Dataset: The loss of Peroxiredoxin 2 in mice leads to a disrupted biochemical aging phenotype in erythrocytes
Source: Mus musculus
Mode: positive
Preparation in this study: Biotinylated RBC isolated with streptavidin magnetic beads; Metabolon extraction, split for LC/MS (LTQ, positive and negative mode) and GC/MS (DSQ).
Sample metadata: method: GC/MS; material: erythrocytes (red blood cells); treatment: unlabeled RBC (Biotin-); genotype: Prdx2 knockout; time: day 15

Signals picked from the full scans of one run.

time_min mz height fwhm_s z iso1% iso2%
5.98 171.2 4.8e5 2 - - -
5.98 74.1 4.0e5 2 - - -
5.99 146.2 4.2e5 2 - - -
6.11 147.2 3.5e5 2 - - -
6.13 100.1 7.2e5 2 - - -
6.14 170.2 5.4e5 2 1 21 -
6.19 312.9 4.3e5 1 - - -
6.19 162.2 8.6e5 2 - - -
6.19 312.2 6.4e5 2 - - -
6.19 293.7 6.1e5 2 - - -
6.19 224.4 5.0e5 2 - - -
6.19 292.7 4.2e5 2 - - -
6.20 299.0 1.5e8 1 1 23 12
6.20 73.0 4.9e7 1 1 7 6
6.20 314.1 1.5e7 1 1 25 12
6.20 283.1 8.4e6 1 1 23 13
6.20 207.1 7.7e6 2 1 25 20
6.20 211.0 7.7e6 2 1 14 8
6.20 297.7 5.7e6 2 - - -
6.20 193.1 5.2e6 1 1 18 23
6.20 147.1 4.9e6 2 1 18 13
6.20 191.1 4.8e6 1 - - -
6.20 297.1 4.6e6 2 - - -
6.20 91.0 3.8e6 1 - - -
6.20 225.1 3.3e6 1 1 20 28
6.20 92.1 2.5e6 1 1 9 2
6.20 131.1 2.5e6 1 - - -
6.20 296.1 2.2e6 2 - - -
6.20 115.0 1.9e6 1 - - -
6.20 205.1 1.8e6 1 - - -
6.20 189.1 1.6e6 2 - - -
6.20 295.0 1.5e6 1 - - -
6.20 192.1 1.5e6 2 - - -
6.20 119.0 1.4e6 1 - - -
6.20 181.0 1.3e6 2 1 18 -
6.20 77.0 1.3e6 1 - - -
6.20 137.0 1.1e6 1 1 12 11
6.20 206.1 1.0e6 2 - - -
6.20 121.0 1.0e6 1 1 12 -
6.20 269.1 9.7e5 2 1 21 11
